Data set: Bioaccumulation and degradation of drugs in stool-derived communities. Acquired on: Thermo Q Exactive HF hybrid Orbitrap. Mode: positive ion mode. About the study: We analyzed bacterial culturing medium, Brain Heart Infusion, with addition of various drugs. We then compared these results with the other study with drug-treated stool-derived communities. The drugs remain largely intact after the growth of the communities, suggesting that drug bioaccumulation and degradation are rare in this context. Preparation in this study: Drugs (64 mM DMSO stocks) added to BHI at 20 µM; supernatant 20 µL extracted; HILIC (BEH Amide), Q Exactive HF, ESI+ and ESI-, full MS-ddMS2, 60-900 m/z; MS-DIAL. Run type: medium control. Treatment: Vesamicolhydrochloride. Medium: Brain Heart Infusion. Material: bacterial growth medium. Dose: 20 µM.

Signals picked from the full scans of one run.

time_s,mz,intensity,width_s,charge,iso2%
147,295.1767,4.1e5,3,-,-
147,132.0962,3.9e5,3,-,-
147,126.0551,3.8e5,4,-,-
147,272.1972,3.8e5,2,-,-
147,769.4826,3.7e5,2,-,-
148,281.1497,4.8e6,3,1,-
148,378.2025,3.3e6,3,-,-
148,72.4882,2.5e6,2,-,-
148,330.2027,2.0e6,3,-,-
148,86.0605,1.9e6,2,-,-
148,472.2769,1.9e6,3,1,-
148,652.9048,1.7e6,2,-,-
148,270.1562,1.4e6,5,-,-
148,72.4895,1.4e6,2,-,-
148,155.0816,1.3e6,3,-,-
148,449.2397,1.2e6,3,-,-
148,357.2133,1.2e6,3,-,-
148,103.0869,1.2e6,2,-,-
148,84.0812,1.1e6,5,-,-
148,163.0979,1.0e6,2,-,-
148,470.2977,9.5e5,3,-,-
148,365.1922,7.8e5,3,-,-
148,72.5997,7.5e5,2,-,-
148,163.1023,7.3e5,2,-,-
148,359.2291,6.9e5,4,-,-
148,263.1715,6.6e5,2,-,-
148,391.2088,5.6e5,3,-,-
148,198.1239,5.4e5,2,-,-
148,84.2664,4.4e5,3,-,-
148,350.1732,4.2e5,3,-,-
148,440.2510,4.1e5,2,-,-
148,103.0545,3.9e5,4,-,-
148,125.0711,3.7e5,4,-,-
148,397.2450,3.5e5,2,-,-
148,167.0817,3.5e5,3,-,-
148,706.3225,3.4e5,3,-,-
148,411.2604,3.4e6,3,1,-
148,286.1762,3.1e6,3,1,-
148,181.0972,2.6e6,3,-,-
148,130.0864,2.4e6,3,-,-
148,546.2929,1.5e6,3,1,-
148,373.2447,1.3e6,4,-,-
148,367.1500,1.2e6,2,-,-
148,698.4090,1.0e6,3,-,-
148,289.1395,9.4e5,3,-,-
148,218.1024,8.4e5,3,-,-
148,352.1870,6.3e5,4,-,-
148,326.7053,6.2e5,2,-,-
148,447.2267,5.4e5,4,-,-
148,147.0895,4.5e5,2,-,-
148,385.2083,4.3e5,2,-,-
148,312.1919,3.4e5,3,-,-
148,375.2243,3.4e5,2,-,-
149,659.3404,3.7e6,3,1,-
149,780.3904,3.4e6,2,1,-
149,245.1610,2.5e6,2,-,-
149,245.1245,1.6e6,3,-,-
149,187.1078,1.5e6,2,-,-
149,354.2003,1.4e6,2,-,-
149,245.1498,1.3e6,2,-,-
149,310.1742,1.3e6,1,-,-
149,262.1189,1.2e6,3,-,-
149,141.0660,1.1e6,3,-,-
149,224.1757,8.5e5,2,-,-
149,74.9306,7.7e5,1,-,-
149,156.0769,7.6e5,2,-,-
149,620.2733,7.1e5,2,-,-
149,446.2611,5.5e5,2,-,-
149,407.2274,5.4e5,2,-,-
149,238.1075,4.8e5,2,-,-
149,322.1752,4.5e5,1,-,-
149,118.5974,4.3e5,2,-,-
149,226.0823,4.3e5,4,-,-
149,506.2980,3.7e5,2,-,-
149,226.1187,3.4e5,2,-,-
149,686.3991,3.3e6,2,1,9
149,225.1212,3.2e6,2,1,-
149,681.3224,2.3e6,4,1,-
149,696.3670,2.0e6,1,-,-
149,328.1394,1.3e6,3,1,-
149,89.0714,1.0e6,2,-,-
149,122.0636,8.9e5,2,-,-
149,183.1129,8.1e5,3,-,-
149,311.1218,6.8e5,1,-,-
149,105.0372,5.5e5,4,-,-
149,588.3032,5.3e5,2,-,-
149,72.0449,3.5e5,2,-,-
150,551.3001,2.2e6,2,2,-
150,708.3812,1.8e6,2,-,-
150,243.1342,1.7e6,3,-,-
150,222.1215,1.1e6,1,-,-
150,562.2909,9.4e5,2,2,-
150,134.1127,6.6e5,2,-,-
150,165.0136,5.4e5,4,-,-
150,136.0619,5.0e5,10,-,-
150,194.0225,4.1e5,2,-,-
150,247.1032,1.6e6,4,-,-
150,525.2674,1.3e6,3,1,-
150,641.2698,8.7e5,3,2,-
150,770.8520,7.3e5,3,-,-
150,245.0898,6.4e5,3,-,-
150,634.8765,1.6e6,3,-,-
150,124.0871,1.4e6,3,-,-
150,607.2756,1.2e6,2,2,-
150,315.0905,1.2e6,3,-,-
150,259.1034,8.2e5,3,-,-
150,675.2634,7.4e5,3,2,-
150,267.0719,7.0e5,2,-,-
150,383.0781,5.9e5,3,-,-
150,798.3500,5.6e5,2,-,-
150,201.0872,4.9e5,3,-,-
150,449.0136,4.7e5,2,-,-
150,327.0907,4.1e5,2,-,-
150,372.1030,4.0e5,2,-,-
150,403.0464,3.3e5,2,-,-
151,362.0202,3.6e6,2,1,-
151,245.0511,3.4e6,2,-,-
151,294.0327,2.6e6,2,1,-
151,313.0385,2.0e6,2,1,-
151,381.0261,1.7e6,2,-,-
151,176.0660,1.4e6,3,-,-
151,547.2492,1.3e6,2,1,-
151,430.0076,1.1e6,2,-,-
151,165.0548,1.0e6,3,-,-
151,702.8642,1.0e6,3,-,-
151,132.0034,9.6e5,3,-,-
151,136.0758,9.2e5,3,-,-
151,350.1215,8.6e5,3,1,-
151,215.1270,6.9e5,2,-,-
151,105.0427,6.7e5,4,-,-
151,703.3041,6.7e5,3,1,-
151,335.0593,5.7e5,2,-,-
151,497.9950,5.0e5,2,-,-
151,569.2311,5.0e5,2,-,-
151,236.1121,4.9e5,2,-,-
151,118.4469,4.3e5,2,-,-
151,725.2858,3.8e5,2,-,-
151,117.7278,3.8e5,3,-,-
151,517.0011,3.5e5,2,-,-
151,637.2176,3.5e5,2,-,-
151,498.9017,4.8e6,3,1,-
151,501.9878,3.9e6,2,-,-
151,566.8892,2.7e6,3,1,-
151,569.9755,2.0e6,2,-,-
151,185.1150,1.8e6,4,-,-
151,236.0717,1.7e6,3,-,-
151,637.9627,1.4e6,2,-,-
151,170.1005,1.3e6,2,-,-
151,437.0860,1.2e6,2,-,-
151,301.1108,1.0e6,2,-,-
151,573.0616,9.8e5,2,-,-
151,773.9366,8.3e5,2,-,-
151,838.8391,7.5e5,2,-,-
151,505.0738,6.8e5,2,-,-
151,705.9511,6.7e5,2,-,-
151,218.1517,6.6e5,4,-,-
151,369.0991,6.0e5,2,-,-
151,641.0490,5.6e5,2,-,-
151,163.0474,4.2e5,2,-,-
151,203.0769,4.1e5,2,-,-
151,312.0409,4.1e5,2,-,-
151,80.1315,7.1e5,3,-,-
151,541.1685,3.5e5,2,-,-
152,146.1177,4.8e6,3,1,-
152,126.1367,3.5e6,3,-,-
152,376.1872,9.1e5,5,-,-
152,206.0402,8.9e5,2,-,-
152,345.1012,7.9e5,3,-,-
152,331.0856,6.3e5,2,-,-
152,413.0886,5.9e5,2,-,-
152,274.0275,5.7e5,2,-,-
152,284.0095,5.3e5,3,-,-
152,589.1474,5.0e5,2,-,-
152,342.0153,4.4e5,2,-,-
152,528.3030,4.2e5,3,-,-
152,449.0504,4.0e5,2,-,-
152,233.0874,4.7e6,3,1,-
152,228.0221,3.1e6,2,-,-
152,301.0749,2.8e6,2,-,-
152,377.9764,2.6e6,2,-,-
152,180.0744,1.7e6,2,-,-
152,445.9639,1.6e6,2,-,-
152,369.0626,1.6e6,2,-,-
152,216.0222,1.4e6,2,-,-
152,277.1137,1.2e6,2,-,-
152,263.0980,9.2e5,3,-,-
152,399.2356,8.4e5,3,-,-
152,313.0749,8.2e5,2,-,-
152,513.9518,8.0e5,2,-,-
152,363.9972,7.3e5,2,-,-
152,340.1847,7.2e5,4,-,-
152,215.0406,6.6e5,2,-,-
152,275.0616,6.6e5,4,-,-
152,519.1866,6.4e5,3,-,-
152,398.1280,5.6e5,3,-,-
152,338.1188,5.4e5,2,-,-
152,381.0625,5.2e5,2,-,-
152,513.2326,4.6e5,3,-,-
152,252.0958,4.3e5,3,-,-
152,424.2172,4.2e5,3,-,-
152,577.2272,3.6e5,4,-,-
152,351.9972,3.5e5,2,-,-
153,148.0346,3.6e6,2,-,-
153,296.0096,2.7e6,2,-,-
153,499.1781,1.7e6,3,-,-
153,255.1319,1.6e6,4,-,-
153,497.2048,1.6e6,3,1,-
153,279.1342,1.3e6,4,-,-
153,316.1870,1.2e6,6,-,-
153,521.1600,1.0e6,2,1,-
153,318.2024,1.0e6,3,-,-
153,209.0923,9.6e5,4,-,-
153,491.2508,9.4e5,3,-,-
153,326.1696,8.9e5,4,-,-
153,296.1587,8.9e5,4,-,-
153,555.2455,7.2e5,4,-,-
153,338.1694,5.6e5,4,-,-
153,304.1245,4.7e5,2,-,-
153,290.1093,3.8e5,2,-,-
153,372.1126,3.8e5,2,-,-
153,416.1405,3.4e5,3,-,-
153,311.0592,2.0e6,2,-,-
153,274.1763,1.1e6,4,-,-
153,393.0261,8.8e5,2,-,-
153,245.1498,8.7e5,5,-,-
153,271.0403,7.6e5,3,-,-
153,330.1403,6.7e5,3,-,-
153,382.1956,6.7e5,3,-,-
153,552.2160,6.7e5,2,-,-
153,394.1590,6.4e5,3,-,-
153,173.0923,6.2e5,4,-,-
153,536.2697,5.8e5,2,-,-
153,80.0500,5.1e5,4,-,-
153,187.1134,4.6e5,2,-,-
153,184.0946,3.7e6,2,-,-
153,69.0340,3.7e6,4,-,-
153,325.0386,3.4e6,2,-,-
153,475.2227,2.9e6,3,1,-
153,247.0804,2.7e6,4,-,-
153,227.1028,2.6e6,3,-,-
153,221.0956,2.5e6,3,-,-
153,530.2340,2.1e6,3,1,-
153,199.1079,2.1e6,3,-,-
153,167.0816,1.6e6,3,-,-
153,360.2131,1.6e6,3,-,-
153,272.1607,1.5e6,3,-,-
153,514.2877,1.4e6,3,-,-
153,249.0848,1.3e6,3,-,-
153,501.2193,1.2e6,3,1,-
153,523.2004,9.6e5,2,-,-
153,225.0347,9.2e5,3,-,-
153,380.1431,8.7e5,3,-,-
153,372.1769,8.5e5,3,-,-
153,402.2349,8.5e5,4,-,-
153,593.2546,7.7e5,3,-,-
153,384.1127,6.4e5,6,-,-
153,358.1976,6.2e5,4,-,-
153,348.1594,5.6e5,3,-,-
153,374.2289,4.6e5,3,-,-
153,597.2891,4.0e5,2,-,-
153,318.1488,3.8e5,2,-,-
153,375.1877,3.7e5,2,-,-
153,212.0919,3.6e5,4,-,-
153,457.2662,3.5e5,2,-,-
154,354.0775,2.9e6,2,-,-
154,205.0685,2.3e6,2,-,-
154,101.0601,2.3e6,3,-,-
154,303.0565,2.2e6,2,-,-
154,358.1611,2.0e6,3,-,-
154,138.0526,1.4e6,2,-,-
154,84.0812,1.4e6,4,-,-
154,571.2731,1.4e6,2,-,-
154,626.2799,1.4e6,3,1,-
154,126.0222,1.0e6,2,-,-
154,445.1929,9.5e5,3,-,-
154,186.0875,9.0e5,4,-,-
154,231.0977,8.0e5,3,-,-
154,68.0500,7.8e5,3,-,-
154,431.1887,7.0e5,2,-,-
154,143.1181,6.8e5,3,-,-
154,518.2464,6.7e5,3,-,-
154,418.1459,6.7e5,3,-,-
154,546.2594,5.9e5,2,-,-
154,328.1504,5.6e5,3,-,-
154,344.1455,5.3e5,2,-,-
154,648.2631,5.2e5,3,-,-
154,429.1986,4.9e5,2,-,-
154,288.1070,4.3e6,2,-,-
154,316.1369,2.7e6,4,-,-
154,433.2426,2.3e6,5,-,-
154,100.0761,2.2e6,4,-,-
154,371.2292,2.1e6,3,-,-
154,274.0914,1.4e6,1,-,-
154,277.0902,1.2e6,2,-,-
154,650.3127,7.6e5,2,-,-
154,243.0777,7.6e5,4,-,-
154,244.0931,5.9e5,3,-,-
154,244.0795,5.9e5,2,-,-
154,197.0535,4.7e5,2,-,-
154,324.0596,4.5e5,2,-,-
155,225.0984,4.0e6,2,-,-
155,312.1533,3.7e6,2,-,-
155,229.1184,2.7e6,2,-,-
155,365.1801,1.6e6,3,-,-
155,327.1167,1.2e6,2,-,-
155,628.3300,1.1e6,2,-,-
155,553.3347,1.1e6,3,-,-
155,379.1956,1.0e6,2,-,-
155,381.2115,9.7e5,2,-,-
155,477.2381,9.4e5,2,-,-
155,326.1826,9.3e5,3,-,-
155,275.1005,7.4e5,2,-,-
155,405.2128,7.3e5,2,-,-
155,153.0660,6.8e5,4,-,-
155,273.0881,5.6e5,2,-,-
155,383.2293,5.3e5,3,-,-
155,211.0692,5.1e5,3,-,-
155,346.1377,5.1e5,3,-,-
155,224.0919,4.9e5,2,-,-
155,383.1913,4.5e5,2,-,-
155,462.2337,3.4e5,3,-,-
155,252.1093,4.7e6,4,-,-
155,706.3747,4.4e6,2,1,-
155,79.0217,4.0e6,6,-,-
155,356.1455,3.6e6,2,1,-
155,295.1291,3.3e6,2,-,-
155,329.1820,2.8e6,5,-,-
155,281.0746,2.2e6,2,-,-
155,276.1445,1.7e6,3,-,-
155,354.1649,1.6e6,2,-,-
155,359.2293,1.6e6,2,-,-
155,130.0501,1.6e6,6,-,-
155,607.3072,1.5e6,2,-,-
155,128.0708,1.4e6,4,-,-
155,557.8191,1.3e6,2,2,-
155,325.1485,1.3e6,2,-,-
155,330.1300,1.2e6,2,-,-
155,378.1275,1.2e6,2,-,-
155,472.2052,1.2e6,2,-,-
155,218.1137,1.2e6,2,-,-
155,217.1184,1.1e6,5,-,-
155,236.9983,1.1e6,2,-,-
155,198.0975,9.5e5,3,-,-
155,342.1641,9.3e5,3,-,-
155,368.1801,8.3e5,4,-,-
155,111.5896,8.0e5,3,-,-
155,324.1553,7.9e5,3,-,-
155,329.2187,7.6e5,2,-,-
155,510.2326,7.2e5,2,-,-
155,291.1746,6.9e5,6,-,-
155,467.1756,6.6e5,4,-,-
155,347.1566,6.6e5,2,-,-
155,421.2560,5.9e5,2,-,-
155,352.1119,5.8e5,2,-,-
155,215.0163,5.7e5,2,-,-
155,742.3988,5.2e5,2,-,-
155,173.1287,4.6e5,4,-,-
155,356.1798,4.5e5,4,-,-
155,189.0871,4.4e5,4,-,-
155,647.3881,4.3e5,2,-,-
155,242.1501,4.2e5,3,-,-
155,468.2822,4.0e5,2,-,-
155,551.7919,3.9e5,2,-,-
155,208.1810,3.8e5,2,-,-
155,488.2512,4.1e6,3,1,-
155,346.1977,3.8e6,2,1,-
155,690.3440,2.5e6,2,1,-
155,148.0969,2.4e6,3,-,-
155,728.3051,2.0e6,3,1,-
155,310.1763,1.8e6,3,-,-
155,330.1663,1.7e6,2,-,-
155,395.2031,1.2e6,2,-,-
155,334.1974,1.2e6,5,-,-
155,430.2665,1.1e6,2,-,-
155,365.1926,8.7e5,2,-,-
155,561.2861,8.7e5,2,-,-
155,174.0874,8.3e5,4,-,-
155,422.2141,7.3e5,2,-,-
155,479.2983,6.9e5,2,-,-
155,144.0657,6.9e5,3,-,-
155,229.1295,5.9e5,2,-,-
155,160.0969,5.8e5,3,-,-
155,375.2242,5.7e5,5,-,-
155,377.1923,5.6e5,4,-,-
155,180.0868,5.1e5,3,-,-
155,677.3982,4.9e5,2,-,-
155,456.2571,4.8e5,2,-,-
155,361.1971,4.6e5,2,-,-
155,413.2025,4.1e5,2,-,-
156,134.0813,4.0e6,2,-,-
156,207.0800,3.6e6,2,-,-
156,251.1062,3.0e6,2,-,-
156,603.3139,2.7e6,4,-,-
156,102.0553,1.6e6,2,-,-
156,333.1558,7.5e5,2,-,-
156,429.2346,7.4e5,3,-,-
156,542.2460,7.0e5,2,-,-
156,293.1134,7.0e5,2,-,-
156,401.2396,7.0e5,2,-,-
156,227.1391,5.7e5,2,-,-
